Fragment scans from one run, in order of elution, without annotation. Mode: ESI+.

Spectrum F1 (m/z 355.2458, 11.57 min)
```
83.0842 70
111.1157 68
154.9798 72
157.1177 66
203.0802 68
237.1449 68
293.1696 81
353.1898 284
353.2231 138
355.2447 1000
```

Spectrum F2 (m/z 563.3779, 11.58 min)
```
133.9684 76
178.0158 97
229.9331 86
284.1006 69
393.1138 71
475.1373 78
479.0280 84
510.0905 102
530.9636 99
563.3795 1000
```

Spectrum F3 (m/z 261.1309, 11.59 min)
```
93.1025 127
109.0634 123
110.0851 172
113.0622 109
187.0178 102
233.9271 151
237.8871 123
244.1767 183
259.2455 127
261.1289 1000
```

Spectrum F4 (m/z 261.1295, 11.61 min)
```
91.0497 105
130.0845 131
149.1340 150
176.9836 91
187.9228 91
208.0573 72
237.9394 98
243.2268 114
259.2691 131
261.1291 1000
```

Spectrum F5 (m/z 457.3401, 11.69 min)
```
155.0073 60
161.1286 65
175.1157 55
282.2757 101
309.2863 75
313.2711 103
331.2351 70
455.2669 73
455.2930 68
457.3423 1000
```

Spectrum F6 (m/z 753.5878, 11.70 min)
```
255.2340 43
281.2354 24
283.2647 37
294.2932 20
312.2922 21
313.3010 27
469.3134 18
749.7206 18
751.5928 19
753.5840 1000
```

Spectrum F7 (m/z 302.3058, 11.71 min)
```
88.0757 95
109.1071 136
132.0837 107
193.0841 89
197.9855 89
268.2038 177
282.2856 104
283.2919 107
300.2793 98
302.3031 1000
```

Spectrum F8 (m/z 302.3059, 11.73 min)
```
88.0746 67
95.0823 87
166.9852 64
167.0867 69
240.1720 55
270.1680 54
282.2827 131
283.2860 74
284.2809 54
302.3080 1000
```

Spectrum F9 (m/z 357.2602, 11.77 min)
```
81.0696 125
107.0826 302
115.9622 136
131.0828 125
149.1301 148
175.1127 166
253.2139 181
296.1683 155
355.2459 502
357.2649 1000
```

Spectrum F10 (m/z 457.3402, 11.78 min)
```
81.0704 151
132.1017 86
133.9725 80
155.0101 80
194.0748 84
211.1492 78
313.2759 120
421.3314 96
455.4138 103
457.3427 1000
```

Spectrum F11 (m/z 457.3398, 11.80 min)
```
97.0990 83
121.0886 80
144.9569 77
145.1034 96
150.0582 75
191.8781 88
309.2788 67
357.1615 125
455.4252 128
457.3398 1000
```

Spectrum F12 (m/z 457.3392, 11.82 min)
```
95.0827 92
109.1033 103
117.0863 86
198.0457 121
227.2535 149
239.1715 86
398.1718 92
455.4469 118
455.7702 118
457.3407 1000
```

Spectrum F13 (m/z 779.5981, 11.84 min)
```
117.0926 30
175.1472 34
227.2054 31
256.2331 60
309.2840 29
560.2955 31
663.1284 32
776.6585 32
777.6652 39
779.5984 1000
```

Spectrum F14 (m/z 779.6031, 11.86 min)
```
117.0874 21
184.0830 18
227.2010 19
255.2351 34
256.2312 50
257.2383 26
272.1807 18
693.9834 19
776.6623 34
779.6029 1000
```

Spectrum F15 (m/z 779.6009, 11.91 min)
```
204.0797 14
226.1710 19
227.2085 13
255.2264 20
265.1842 14
283.2626 14
309.2793 18
694.0041 25
776.6628 24
779.6012 1000
```

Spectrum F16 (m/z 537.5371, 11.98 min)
```
121.1026 37
182.1190 32
198.9069 45
281.2974 168
282.2794 1000
283.2812 123
299.3054 288
300.2919 52
534.1969 33
537.5344 379
```

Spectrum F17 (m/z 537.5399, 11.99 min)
```
107.0862 46
198.9121 122
281.2976 354
282.2793 1000
283.2810 252
299.3053 519
300.3081 77
444.3905 57
474.7711 44
537.5376 533
```

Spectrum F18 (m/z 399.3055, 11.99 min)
```
109.1016 99
121.1020 180
152.0610 111
173.1115 102
189.1542 102
207.0600 162
265.2549 132
275.2771 129
342.1127 120
399.3083 1000
```

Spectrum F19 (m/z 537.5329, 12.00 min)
```
119.0835 58
142.0294 61
198.9127 43
281.2948 271
282.2804 1000
283.2809 250
299.3056 669
300.3048 60
475.2878 48
537.5350 539
```

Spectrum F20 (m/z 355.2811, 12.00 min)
```
81.0669 94
107.0865 148
165.0188 81
170.0433 86
203.0221 81
242.1414 119
275.2401 76
299.0624 113
352.8388 108
355.2816 1000
```

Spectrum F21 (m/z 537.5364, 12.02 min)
```
169.1024 36
198.9055 38
255.2337 124
281.2958 356
282.2784 1000
283.2819 207
299.3062 388
300.3081 109
311.3080 55
537.5360 669
```

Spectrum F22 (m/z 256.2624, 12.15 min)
```
79.0525 71
88.0719 67
111.1159 81
115.9615 57
191.1799 75
214.1044 67
231.8682 65
233.9905 95
238.2283 77
256.2649 1000
```

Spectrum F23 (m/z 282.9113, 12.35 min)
```
93.0680 261
97.1048 216
133.0890 224
177.1090 311
226.8987 394
236.8823 189
249.9051 413
259.8911 1000
260.8912 212
277.8991 295
```

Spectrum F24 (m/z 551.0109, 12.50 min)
```
95.0085 691
115.9614 378
117.9615 500
133.9679 672
471.9803 332
480.9850 305
526.9891 290
527.9958 523
528.9861 355
537.0001 1000
```

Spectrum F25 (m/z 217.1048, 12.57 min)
```
97.0600 97
113.0569 94
151.9436 185
153.9361 94
164.0055 94
169.9574 116
171.9452 97
201.9970 91
202.9453 140
217.1066 1000
```

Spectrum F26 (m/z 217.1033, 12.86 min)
```
84.0446 114
113.9666 129
116.9620 149
131.9760 118
135.1176 125
138.1374 149
175.9772 133
187.9405 165
193.9691 114
217.1041 1000
```

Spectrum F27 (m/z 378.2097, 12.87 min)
```
226.8914 243
252.8742 144
332.8655 262
335.1662 515
336.1671 324
353.1895 433
355.1956 1000
356.1961 279
357.2017 197
378.2050 147
```

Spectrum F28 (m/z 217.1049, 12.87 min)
```
118.9657 138
119.9422 150
129.9812 186
147.9672 130
150.9797 117
151.9332 138
154.9865 117
198.1880 121
210.8940 142
217.1024 1000
```

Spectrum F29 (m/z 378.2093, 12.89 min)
```
180.9934 89
189.0347 105
260.8785 126
335.1692 316
336.1676 95
337.1843 149
339.1786 97
353.1919 164
355.1909 1000
356.1964 193
```

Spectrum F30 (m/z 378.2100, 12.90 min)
```
84.9598 169
151.9905 176
170.9729 154
269.0848 135
314.8564 152
335.1659 245
336.1723 147
353.1825 152
355.1500 142
355.1954 1000
```

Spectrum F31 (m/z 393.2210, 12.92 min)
```
180.9977 208
254.8929 304
309.1523 236
329.1703 436
347.1940 1000
348.1927 308
348.8749 360
365.2105 340
365.8179 240
373.3537 204
```

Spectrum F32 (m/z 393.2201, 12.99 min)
```
90.9467 242
165.0338 294
241.0506 242
269.0822 299
325.1474 294
327.1587 389
329.1791 464
347.1844 1000
348.2084 256
365.2025 569
```

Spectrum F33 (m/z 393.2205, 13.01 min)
```
147.0655 268
149.0187 360
294.9936 230
327.1632 326
329.1744 778
346.1992 218
347.1899 1000
348.8811 251
365.1902 188
370.2047 197
```

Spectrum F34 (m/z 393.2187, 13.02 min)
```
149.0227 346
167.0312 276
329.1719 314
330.1814 249
338.8464 152
347.1887 1000
348.1917 249
348.8683 179
365.1961 701
371.1898 217
```

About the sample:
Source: Homo sapiens
Mass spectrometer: maXis
Sample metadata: method: maXis QTOF LC-MS
Dataset: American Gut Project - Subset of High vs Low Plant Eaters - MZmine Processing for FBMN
